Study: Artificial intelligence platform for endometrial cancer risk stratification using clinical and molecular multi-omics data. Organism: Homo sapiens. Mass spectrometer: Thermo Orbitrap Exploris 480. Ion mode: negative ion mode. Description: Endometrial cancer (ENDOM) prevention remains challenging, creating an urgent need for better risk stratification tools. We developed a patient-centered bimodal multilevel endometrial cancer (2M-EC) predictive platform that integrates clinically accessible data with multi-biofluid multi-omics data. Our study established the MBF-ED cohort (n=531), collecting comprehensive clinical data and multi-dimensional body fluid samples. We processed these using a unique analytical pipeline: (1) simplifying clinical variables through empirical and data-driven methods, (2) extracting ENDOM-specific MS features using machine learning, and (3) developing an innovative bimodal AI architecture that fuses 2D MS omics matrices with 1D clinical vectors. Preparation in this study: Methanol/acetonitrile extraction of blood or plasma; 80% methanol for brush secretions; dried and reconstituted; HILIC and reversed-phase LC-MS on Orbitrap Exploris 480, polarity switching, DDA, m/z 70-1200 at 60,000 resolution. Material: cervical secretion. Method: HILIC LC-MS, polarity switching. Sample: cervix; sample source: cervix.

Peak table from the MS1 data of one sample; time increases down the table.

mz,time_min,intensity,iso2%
886.643,2.60,2.1e5,-
853.572,2.60,1.7e5,-
882.614,2.60,1.4e5,-
227.093,2.60,1.3e5,-
828.569,2.61,1.5e6,-
854.583,2.61,3.3e5,-
736.529,2.61,2.2e5,-
857.600,2.61,2.0e5,-
808.623,2.61,1.3e5,-
246.982,2.61,1.2e5,-
379.080,2.61,1.1e5,-
70.946,2.62,1.6e6,-
794.570,2.62,1.1e6,-
185.022,2.62,7.9e5,-
793.558,2.62,3.0e5,-
781.597,2.62,2.9e5,-
838.671,2.62,2.2e5,-
945.257,2.62,1.8e5,-
693.337,2.62,1.7e5,-
978.682,2.62,1.7e5,-
785.004,2.62,1.6e5,-
118.059,2.62,1.3e5,-
918.495,2.62,1.2e5,-
193.979,2.63,8.0e5,-
123.949,2.63,3.4e5,-
125.946,2.63,3.0e5,-
329.483,2.63,2.7e5,-
945.011,2.63,2.7e5,-
515.993,2.63,2.3e5,-
796.445,2.63,1.4e5,-
840.532,2.65,1.9e6,-
187.019,2.65,3.4e5,-
1052.016,2.65,2.6e5,-
946.010,2.65,2.6e5,-
354.986,2.65,2.5e5,-
872.587,2.65,2.2e5,-
981.345,2.65,1.9e5,-
1051.019,2.65,1.9e5,-
357.982,2.65,1.4e5,-
127.944,2.65,1.4e5,-
1078.017,2.65,1.4e5,-
946.756,2.65,1.3e5,-
802.552,2.66,1.8e6,-
842.546,2.66,1.8e6,-
752.560,2.66,1.7e6,-
790.541,2.66,1.5e6,-
780.592,2.66,5.9e5,-
796.587,2.66,5.0e5,-
720.498,2.66,4.2e5,-
858.613,2.66,3.3e5,-
307.059,2.66,2.7e5,-
430.227,2.66,2.2e5,-
860.626,2.66,2.0e5,-
80.280,2.66,1.7e5,-
902.515,2.66,1.6e5,-
890.463,2.66,1.5e5,-
388.066,2.66,1.4e5,-
1004.680,2.66,1.3e5,-
112.999,2.66,1.1e5,-
437.178,2.67,6.4e5,-
814.515,2.67,5.5e5,-
788.523,2.67,2.5e5,-
498.991,2.67,2.2e5,-
355.985,2.67,2.0e5,-
390.081,2.67,1.6e5,-
483.369,2.67,1.4e5,-
117.056,2.68,2.0e6,-
72.943,2.68,1.3e6,-
830.580,2.68,8.4e5,52
838.007,2.68,3.7e5,-
694.668,2.68,3.4e5,-
839.505,2.68,2.3e5,-
834.605,2.68,2.1e5,-
980.678,2.68,1.9e5,-
810.637,2.68,1.5e5,-
327.486,2.68,1.2e5,-
144.970,2.69,5.5e5,-
197.973,2.69,4.7e5,-
797.589,2.69,4.2e5,-
356.983,2.69,3.1e5,-
91.174,2.69,2.2e5,-
500.322,2.69,1.8e5,-
407.990,2.69,1.8e5,-
875.494,2.69,1.2e5,-
142.973,2.70,1.6e6,-
140.976,2.70,1.5e6,-
195.976,2.70,1.1e6,-
87.973,2.70,9.7e5,-
89.970,2.70,8.1e5,-
944.013,2.70,2.9e5,-
782.606,2.70,2.9e5,-
106.923,2.70,2.4e5,-
303.980,2.70,2.3e5,-
695.998,2.70,2.3e5,-
837.007,2.70,2.3e5,-
74.940,2.70,2.3e5,-
409.986,2.70,2.2e5,-
328.484,2.70,2.1e5,-
980.014,2.70,1.8e5,-
248.980,2.70,1.7e5,-
461.991,2.70,1.5e5,-
199.805,2.71,5.3e5,-
462.990,2.71,2.9e5,-
149.028,2.71,1.5e5,-
806.583,2.72,2.0e6,44
727.548,2.72,1.1e6,-
762.507,2.72,9.2e5,-
776.534,2.72,9.1e5,-
725.532,2.72,9.0e5,-
880.518,2.72,3.8e5,-
874.489,2.72,3.6e5,-
435.254,2.72,3.5e5,-
91.175,2.72,3.3e5,-
140.035,2.72,2.9e5,-
539.431,2.72,2.6e5,-
353.233,2.72,2.3e5,-
301.983,2.72,2.3e5,-
90.727,2.72,2.2e5,-
85.172,2.72,2.1e5,-
160.842,2.72,2.0e5,-
125.036,2.72,1.9e5,-
162.839,2.72,1.8e5,-
117.019,2.72,1.8e5,-
116.051,2.72,1.8e5,-
164.058,2.72,1.6e5,-
102.020,2.73,1.3e6,-
764.525,2.73,1.1e6,-
343.044,2.73,4.9e5,-
88.060,2.73,4.5e5,-
838.508,2.73,3.0e5,-
90.951,2.73,2.9e5,-
1051.350,2.73,2.4e5,-
85.396,2.73,2.3e5,-
945.509,2.73,2.2e5,-
464.987,2.73,2.1e5,-
330.482,2.75,2.3e5,-
896.492,2.75,1.9e5,-
282.040,2.76,1.7e6,-
756.591,2.76,1.4e6,25
267.124,2.76,8.6e5,-
263.071,2.76,3.8e5,-
836.508,2.76,3.6e5,-
223.134,2.76,3.0e5,-
877.502,2.76,2.5e5,-
214.109,2.77,1.3e6,-
281.044,2.77,5.4e5,-
538.420,2.77,4.2e5,-
170.024,2.77,3.9e5,-
479.148,2.77,3.6e5,-
335.223,2.77,2.7e5,-
161.009,2.77,2.6e5,-
724.528,2.78,1.9e6,-
197.808,2.78,1.2e6,-
152.999,2.78,1.1e6,-
790.512,2.78,9.8e5,-
311.140,2.78,5.7e5,-
825.578,2.78,5.6e5,-
878.511,2.78,5.6e5,-
489.359,2.78,5.4e5,-
88.284,2.78,5.1e5,-
81.953,2.78,4.7e5,-
509.289,2.78,4.7e5,-
894.493,2.78,4.2e5,-
511.304,2.78,3.5e5,-
187.098,2.78,2.8e5,-
88.282,2.78,2.5e5,-
509.385,2.78,1.7e5,-
135.895,2.79,1.9e6,-
211.958,2.79,1.5e6,-
702.543,2.79,1.2e6,-
850.490,2.79,1.1e6,87
866.464,2.79,1.0e6,87
284.045,2.79,9.6e5,-
738.507,2.79,9.6e5,-
88.060,2.79,9.3e5,-
167.017,2.79,7.6e5,-
82.505,2.79,7.4e5,-
132.900,2.79,6.8e5,-
137.892,2.79,6.5e5,-
124.008,2.79,6.5e5,-
108.977,2.79,6.3e5,-
870.473,2.79,5.7e5,-
396.072,2.79,5.6e5,-
88.171,2.79,5.1e5,-
223.977,2.79,5.0e5,-
237.097,2.79,4.9e5,-
259.013,2.79,4.6e5,-
257.114,2.79,4.4e5,-
88.040,2.79,4.3e5,-
288.778,2.79,4.2e5,-
730.538,2.79,4.0e5,-
756.552,2.79,3.9e5,-
93.973,2.79,3.9e5,-
757.555,2.79,3.4e5,-
82.617,2.79,3.2e5,-
271.167,2.79,3.1e5,-
1006.695,2.79,2.9e5,-
754.542,2.79,2.7e5,-
144.030,2.79,2.5e5,-
282.030,2.79,2.4e5,-
